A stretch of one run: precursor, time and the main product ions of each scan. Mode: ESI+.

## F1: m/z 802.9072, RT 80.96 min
802.5520 : 1
802.6174 : 1
802.9085 : 100
803.1378 : 1
803.2018 : 1
803.2706 : 1
803.3378 : 1
803.4070 : 1

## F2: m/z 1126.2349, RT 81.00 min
299.3592 : 4
326.3525 : 7
345.3651 : 5
474.7638 : 5
592.6927 : 12
605.8095 : 7
682.3146 : 4
769.5120 : 7
806.7415 : 10
879.5558 : 3
936.2187 : 8
939.3508 : 3
980.3877 : 15
1014.4504 : 10
1017.7260 : 12
1063.7288 : 4
1080.8066 : 8
1083.9604 : 7
1085.5552 : 8
1093.2958 : 14
1096.7246 : 17
1098.4142 : 6
1109.7501 : 44
1110.5691 : 100

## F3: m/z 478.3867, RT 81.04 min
159.1960 : 6
168.0517 : 13
186.0505 : 7
239.1406 : 7
264.1041 : 14
281.2191 : 4
293.7173 : 5
306.1762 : 6
326.8132 : 8
335.1783 : 4
337.3032 : 7
339.3835 : 4
346.3573 : 5
348.3503 : 6
365.2167 : 8
391.2679 : 4
402.4028 : 7
403.4710 : 4
415.2061 : 13
418.6869 : 14
419.9517 : 46
421.4382 : 26
428.1474 : 8
436.0991 : 5
443.5190 : 10
446.2332 : 12
460.3690 : 100
461.3914 : 67

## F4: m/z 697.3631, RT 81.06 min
305.3597 : 20
323.2452 : 100
339.9418 : 17
552.7317 : 8
566.7045 : 5
580.7246 : 33
611.5915 : 3
625.5988 : 4
639.6033 : 9
678.6042 : 15
680.2785 : 91

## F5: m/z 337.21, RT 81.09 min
127.0842 : 12
128.1217 : 4
163.0392 : 4
165.1738 : 3
191.9677 : 6
197.2256 : 8
219.2544 : 10
226.1853 : 12
233.1869 : 7
238.2479 : 22
248.0109 : 8
252.3104 : 3
263.2174 : 19
274.9871 : 11
277.2163 : 25
278.0374 : 5
279.3192 : 13
293.3169 : 10
305.3655 : 4
319.2943 : 100
321.1976 : 5
329.0909 : 17

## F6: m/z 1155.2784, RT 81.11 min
356.2917 : 11
399.4021 : 41
491.0373 : 45
550.9050 : 19
590.9288 : 10
634.8431 : 13
651.6389 : 9
845.7759 : 48
853.8463 : 19
877.9689 : 24
899.0709 : 12
905.0150 : 44
927.0306 : 8
1042.6035 : 23
1049.5907 : 9
1062.9799 : 7
1066.0844 : 13
1070.6802 : 17
1094.2084 : 27
1104.6005 : 17
1107.6586 : 11
1115.3523 : 11
1117.5171 : 48
1130.1862 : 22
1137.1990 : 65
1137.9973 : 100
1138.6357 : 63

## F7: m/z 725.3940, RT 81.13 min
199.1861 : 3
340.1562 : 14
351.3475 : 75
361.3809 : 6
362.2383 : 4
364.3553 : 42
365.2930 : 30
368.4493 : 3
395.4734 : 3
580.7910 : 4
584.5452 : 4
594.8231 : 14
608.7465 : 100
627.7047 : 13
666.5026 : 36
667.6739 : 4
669.4237 : 3
682.5532 : 4
706.8376 : 6
707.7220 : 26
708.5417 : 51
717.1827 : 3

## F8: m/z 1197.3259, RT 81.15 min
365.2230 : 10
440.3331 : 7
506.4801 : 20
521.0035 : 9
563.5944 : 33
678.6119 : 26
679.7155 : 19
773.0352 : 12
825.8815 : 18
839.5612 : 26
1104.3733 : 17
1110.6788 : 27
1112.3718 : 24
1115.5537 : 23
1136.7809 : 42
1138.3535 : 53
1139.3877 : 15
1165.5341 : 36
1173.4119 : 19
1175.2325 : 21
1179.0028 : 25
1179.6412 : 35
1180.3467 : 100

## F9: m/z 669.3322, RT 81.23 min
277.2122 : 6
295.2614 : 60
340.0111 : 19
552.7151 : 38
650.1567 : 4
651.0005 : 8
652.2661 : 100

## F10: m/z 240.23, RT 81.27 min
83.1114 : 4
100.1021 : 95
136.1531 : 13
140.0611 : 4
142.0603 : 6
151.0741 : 4
152.1979 : 8
158.1644 : 4
166.1340 : 10
178.1835 : 11
180.2237 : 90
181.1607 : 100
182.0665 : 57
183.1584 : 16
195.2514 : 9
198.2551 : 3
199.0569 : 6
200.0572 : 5
207.0070 : 24
208.2262 : 28
211.1710 : 9
212.2153 : 7
222.2495 : 79
223.1761 : 42
223.9833 : 12

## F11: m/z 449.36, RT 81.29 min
85.0888 : 32
99.1234 : 29
141.1617 : 100
142.1469 : 82
289.1929 : 51
290.1329 : 85
291.1533 : 97
291.9250 : 3
307.3265 : 9
308.2219 : 29
309.3279 : 31
349.3785 : 3
365.4206 : 4
371.2895 : 5
389.2484 : 3
391.4483 : 4
393.1365 : 6
413.4955 : 5
414.3691 : 4
431.4135 : 18

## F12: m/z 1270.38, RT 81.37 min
1252.8076 : 14
1253.5272 : 100

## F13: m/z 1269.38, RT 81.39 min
1251.5762 : 5
1252.5732 : 100

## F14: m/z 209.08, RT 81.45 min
139.1132 : 7
149.0354 : 100
167.0080 : 53
191.0457 : 92

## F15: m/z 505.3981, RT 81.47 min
192.1218 : 13
240.9460 : 13
267.2261 : 29
269.3133 : 15
283.0109 : 12
295.3077 : 18
319.0866 : 11
371.3489 : 10
393.3920 : 14
394.2357 : 15
403.4355 : 9
404.4125 : 10
406.4089 : 9
417.5100 : 13
421.2889 : 12
423.3272 : 17
447.3835 : 17
449.0083 : 10
461.3815 : 13
464.3331 : 11
470.0093 : 9
475.2700 : 14
478.5684 : 27
483.7481 : 11
487.5057 : 98
488.3866 : 100
489.2788 : 28
497.2545 : 51

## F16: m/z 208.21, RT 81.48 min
208.1260 : 1
208.1369 : 1
208.1466 : 1
208.1691 : 33
208.2055 : 100

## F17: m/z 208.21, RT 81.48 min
149.1117 : 100
162.0755 : 5
166.0939 : 9
167.1109 : 38
190.2458 : 11
191.1895 : 96

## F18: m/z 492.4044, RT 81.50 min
111.0593 : 10
151.1604 : 8
165.9780 : 7
183.1386 : 9
241.1858 : 10
254.0046 : 8
255.1251 : 7
270.2985 : 38
271.2380 : 9
282.2549 : 9
303.2167 : 11
307.1866 : 10
351.0556 : 8
372.3238 : 13
380.3659 : 15
381.4284 : 8
406.4093 : 15
420.3173 : 7
432.2905 : 21
433.3485 : 7
434.2422 : 27
446.0835 : 12
447.4048 : 100
456.8633 : 11
474.3399 : 80
475.3211 : 56
480.1298 : 6
483.8170 : 22

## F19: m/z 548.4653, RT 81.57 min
163.0185 : 14
179.1074 : 15
219.2407 : 15
239.7607 : 24
304.2014 : 22
305.2614 : 15
306.1735 : 15
320.2794 : 18
341.2810 : 26
360.2867 : 17
408.8045 : 16
436.6551 : 16
437.4116 : 17
447.3591 : 14
448.3293 : 19
456.5344 : 20
460.3769 : 13
475.4532 : 15
488.1827 : 23
489.3850 : 18
490.3932 : 100
491.3081 : 13
492.2171 : 19
503.5620 : 19
510.9765 : 23
512.3185 : 14
530.5546 : 67
531.3746 : 78

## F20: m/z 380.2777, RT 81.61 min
135.1651 : 14
176.0893 : 4
177.0770 : 7
185.1723 : 11
193.1551 : 14
200.1188 : 13
213.9995 : 11
229.9391 : 8
234.1638 : 7
250.0843 : 11
264.3284 : 20
265.2974 : 20
269.3273 : 5
279.2495 : 14
284.8281 : 12
291.2518 : 4
292.2126 : 6
311.0957 : 14
320.0959 : 11
321.1182 : 51
322.3936 : 47
337.1874 : 9
340.2202 : 4
345.1429 : 33
348.3298 : 5
352.4374 : 10
362.3181 : 100
363.4312 : 69

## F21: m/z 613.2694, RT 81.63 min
239.2909 : 25
340.0586 : 15
357.1920 : 5
358.1266 : 6
481.3616 : 3
497.0849 : 3
555.4996 : 4
594.7623 : 8
596.2343 : 100
597.2322 : 4

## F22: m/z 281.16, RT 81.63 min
120.0641 : 18
131.8589 : 16
131.8743 : 15
138.9180 : 17
149.0229 : 58
150.0264 : 100
151.0273 : 64
163.1247 : 15
177.1300 : 16
281.1582 : 26

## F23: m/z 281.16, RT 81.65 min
149.0615 : 6
150.0895 : 15
151.0663 : 18
168.1058 : 4
205.2010 : 15
206.1138 : 41
207.1218 : 100
245.2921 : 5
263.2505 : 14
264.2565 : 6

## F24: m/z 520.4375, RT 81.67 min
490.7354 : 3
502.5759 : 100
503.4318 : 38

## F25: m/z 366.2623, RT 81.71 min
138.0587 : 7
145.0598 : 6
156.0156 : 11
168.0048 : 6
178.9590 : 13
195.1977 : 7
200.1645 : 8
206.2364 : 15
252.2524 : 10
254.7405 : 21
263.0840 : 13
266.3362 : 12
271.1901 : 7
276.1099 : 6
279.1783 : 6
292.2334 : 5
296.3509 : 19
306.0362 : 50
309.1472 : 100
310.1713 : 10
311.2176 : 11
319.9620 : 13
323.7240 : 11
325.1469 : 49
337.3500 : 23
340.2149 : 44
349.3917 : 91
351.0045 : 7

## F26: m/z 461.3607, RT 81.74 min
83.0908 : 9
85.1001 : 40
99.0862 : 39
141.1128 : 82
149.0553 : 7
155.0800 : 57
289.0925 : 100
303.1306 : 87
307.2421 : 48
321.2758 : 29
443.4583 : 6

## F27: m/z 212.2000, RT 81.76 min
60.0373 : 4
73.0349 : 3
112.9250 : 5
136.1140 : 17
141.1678 : 100
142.1714 : 6
152.0778 : 65
164.2156 : 10
168.0821 : 10
170.1416 : 4
176.0967 : 9
194.1999 : 50
195.1384 : 62
195.9750 : 9

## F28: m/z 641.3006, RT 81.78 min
267.2150 : 50
339.9757 : 21
524.6123 : 10
622.7364 : 6
624.1203 : 100

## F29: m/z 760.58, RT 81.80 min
184.0574 : 100
606.7288 : 5
619.7950 : 4
742.6481 : 3
743.7607 : 4

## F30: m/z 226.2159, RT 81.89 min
58.0219 : 11
137.1448 : 9
138.1639 : 15
141.1698 : 21
150.1727 : 5
151.1819 : 8
152.1583 : 18
153.0640 : 4
154.0836 : 6
155.1169 : 13
166.1753 : 44
168.1633 : 19
170.0720 : 4
180.2223 : 89
181.0554 : 4
181.9888 : 7
183.9034 : 6
184.9464 : 25
185.8757 : 4
192.0897 : 6
194.0635 : 10
198.1443 : 8
208.2251 : 100
209.1665 : 51

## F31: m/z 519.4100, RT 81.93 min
155.1537 : 8
211.2617 : 6
235.1989 : 6
251.1594 : 4
253.1903 : 6
271.1461 : 10
285.2708 : 5
305.3759 : 8
319.3635 : 5
322.3849 : 5
337.3919 : 6
371.1935 : 10
387.4067 : 4
389.9146 : 5
391.3911 : 5
406.2122 : 5
418.2032 : 4
420.5145 : 9
435.1458 : 6
458.3375 : 8
459.5010 : 33
461.3732 : 38
464.2880 : 5
475.8103 : 6
490.1199 : 9
501.6064 : 100
502.5583 : 42
511.2722 : 18

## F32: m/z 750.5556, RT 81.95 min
184.1675 : 6
269.7362 : 5
361.3362 : 13
364.2956 : 41
387.3259 : 24
390.3115 : 100
453.4758 : 4
454.5558 : 3
484.3206 : 3
487.2422 : 7
560.3751 : 4
609.6169 : 11
615.2490 : 3
627.4654 : 4
690.6805 : 4
704.5669 : 4
707.5618 : 5
720.4219 : 4
723.7158 : 3
732.7170 : 26
733.5308 : 5

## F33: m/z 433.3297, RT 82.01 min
85.0907 : 47
127.1474 : 63
141.1411 : 77
149.0202 : 19
275.0812 : 88
279.2460 : 3
289.1142 : 100
293.2150 : 25
307.2621 : 26
321.0009 : 11
322.9909 : 4
375.2864 : 4
416.3407 : 8

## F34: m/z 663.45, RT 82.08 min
551.3318 : 11
606.8267 : 5
607.4445 : 100
646.7675 : 7

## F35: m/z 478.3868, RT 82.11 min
95.0293 : 6
102.1273 : 56
103.1304 : 9
136.0313 : 5
167.9931 : 20
239.7551 : 4
263.9002 : 13
304.9041 : 19
322.9138 : 18
360.8382 : 36
393.6626 : 5
419.8505 : 100
465.4666 : 5

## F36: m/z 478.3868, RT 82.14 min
168.1078 : 25
169.0202 : 7
173.1028 : 7
201.0923 : 8
223.1803 : 10
309.2819 : 29
311.3235 : 8
324.9633 : 7
339.3780 : 18
344.2077 : 10
361.3525 : 9
382.0900 : 13
386.0712 : 8
391.2564 : 8
393.7364 : 21
394.3427 : 11
396.1483 : 13
406.1467 : 10
418.9135 : 66
420.0789 : 70
423.3211 : 17
433.2619 : 20
443.3932 : 9
446.1382 : 11
449.3621 : 11
460.3445 : 100
461.2816 : 74
469.4987 : 16

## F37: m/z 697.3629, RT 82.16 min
305.2885 : 17
311.2545 : 10
323.3628 : 100
340.0859 : 23
530.1010 : 4
552.7993 : 5
564.5291 : 4
580.6862 : 33
581.6087 : 4
599.7003 : 4
603.8229 : 3
638.2924 : 4
678.7416 : 17
679.6748 : 20
680.3962 : 87

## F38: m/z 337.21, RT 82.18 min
100.0358 : 4
135.0864 : 5
137.1004 : 5
167.1532 : 3
169.1575 : 7
177.1794 : 8
195.2163 : 22
205.0923 : 14
223.2667 : 8
229.1701 : 10
235.7404 : 16
269.2478 : 5
277.3150 : 25
290.1659 : 3
291.0272 : 12
292.1057 : 18
293.1835 : 6
294.9388 : 18
302.3611 : 9
319.2662 : 100
320.3392 : 34

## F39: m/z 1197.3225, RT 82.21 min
651.0638 : 41
675.8638 : 17
789.8713 : 39
810.9783 : 9
829.7888 : 35
897.2682 : 15
940.9587 : 16
971.3329 : 49
1076.3114 : 19
1113.7201 : 33
1136.4993 : 25
1138.4154 : 18
1179.2177 : 33
1180.3337 : 12
1181.4749 : 100

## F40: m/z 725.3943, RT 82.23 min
153.1960 : 4
266.9995 : 3
333.3978 : 17
340.0718 : 25
351.3658 : 100
361.3086 : 8
362.3737 : 15
364.2928 : 33
365.2615 : 23
410.5020 : 4
454.3317 : 3
521.1819 : 5
542.7147 : 6
580.7146 : 9
594.8757 : 9
598.1558 : 3
605.6357 : 6
608.7465 : 98
627.6609 : 20
628.6702 : 6
665.2158 : 5
666.5706 : 67
667.7278 : 9
673.3373 : 4
688.9798 : 5
707.2259 : 29
708.4565 : 76
717.4589 : 5

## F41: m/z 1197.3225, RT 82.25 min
328.2208 : 26
524.2566 : 42
731.4979 : 16
732.5982 : 23
785.7590 : 17
847.0970 : 39
849.7723 : 35
865.0967 : 49
921.6064 : 38
973.8100 : 10
976.7061 : 24
1025.2445 : 22
1052.2189 : 15
1086.2992 : 32
1105.1925 : 31
1137.7578 : 100
1151.2195 : 92
1155.1350 : 45
1161.1152 : 23
1167.6270 : 26
1179.5751 : 37

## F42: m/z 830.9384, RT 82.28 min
184.0732 : 1
830.9399 : 100

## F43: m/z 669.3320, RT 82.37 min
277.3101 : 6
283.3256 : 3
295.2856 : 62
311.3505 : 5
340.1292 : 23
552.6628 : 13
650.5544 : 5
652.2656 : 100

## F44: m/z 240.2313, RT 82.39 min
81.0198 : 3
104.1359 : 3
107.0997 : 7
153.0765 : 7
164.1521 : 25
168.2188 : 12
179.1455 : 4
180.2090 : 62
181.1730 : 100
182.1038 : 76
183.1500 : 13
184.0970 : 5
194.1709 : 61
199.1696 : 12
200.0626 : 7
201.1693 : 4
204.2599 : 4
212.2202 : 21
222.1937 : 42
223.2255 : 49

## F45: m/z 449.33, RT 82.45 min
141.1252 : 72
142.1836 : 77
289.1835 : 43
290.1738 : 73
291.2157 : 100
307.2480 : 5
308.2044 : 27
309.3149 : 41
369.3562 : 3
371.0481 : 4
376.4102 : 7
391.2933 : 9
392.2831 : 4
393.2650 : 3
431.4149 : 22
432.3508 : 8

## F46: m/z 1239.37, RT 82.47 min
323.3211 : 19
353.2924 : 5
575.9169 : 15
589.2592 : 26
604.3372 : 30
657.8112 : 14
866.0348 : 14
923.8827 : 16
975.5262 : 15
982.7424 : 7
1006.6864 : 11
1083.1926 : 22
1090.5510 : 6
1126.3135 : 16
1152.2609 : 22
1167.9885 : 7
1181.0933 : 15
1184.9530 : 12
1209.4598 : 53
1221.5302 : 100
1222.4010 : 52

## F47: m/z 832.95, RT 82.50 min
184.0413 : 100
773.4471 : 63
774.5485 : 56

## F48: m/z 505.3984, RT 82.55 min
163.0977 : 6
181.0334 : 7
189.2053 : 9
193.0593 : 7
198.8063 : 12
218.9034 : 7
235.1801 : 7
267.1894 : 7
285.2286 : 11
305.3401 : 7
319.1158 : 11
320.3158 : 23
329.2321 : 7
362.1262 : 26
393.3022 : 15
417.2212 : 23
419.1320 : 6
429.4865 : 19
431.2161 : 12
445.4306 : 24
447.2966 : 8
448.2960 : 11
463.2730 : 10
475.5002 : 16
487.4753 : 100
488.4532 : 13
489.3653 : 19
496.9034 : 37

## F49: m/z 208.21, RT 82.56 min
100.1115 : 100
182.1919 : 87

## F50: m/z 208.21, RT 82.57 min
68.8849 : 4
81.9638 : 3
139.1372 : 49
149.0432 : 100
167.0692 : 43
180.2211 : 56
181.1508 : 5
191.0983 : 22

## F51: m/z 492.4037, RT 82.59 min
150.0500 : 3
168.2059 : 5
175.0810 : 4
223.9843 : 6
237.2449 : 6
240.9474 : 3
260.1289 : 4
270.1947 : 6
271.2481 : 9
289.2801 : 4
296.8604 : 7
307.3571 : 5
366.2697 : 5
393.3068 : 16
404.2673 : 5
415.2455 : 9
418.4253 : 4
422.2808 : 4
431.7023 : 10
432.3110 : 16
434.0520 : 13
437.3028 : 4
447.3412 : 100
448.2565 : 4
474.4377 : 48
475.2886 : 28
476.0799 : 5
476.8227 : 6

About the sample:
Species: Homo sapiens
Instrument: LTQ Orbitrap Velos
Preparation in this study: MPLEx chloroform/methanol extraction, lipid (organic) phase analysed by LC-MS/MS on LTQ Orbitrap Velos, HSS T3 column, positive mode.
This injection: extract: MPLEx chloroform phase (lipids); treatment: mock infection; time: 36 h; material: primary human microvascular endothelial cells; method: lipidomics, positive mode, HSS T3 column, LTQ Orbitrap Velos
Project: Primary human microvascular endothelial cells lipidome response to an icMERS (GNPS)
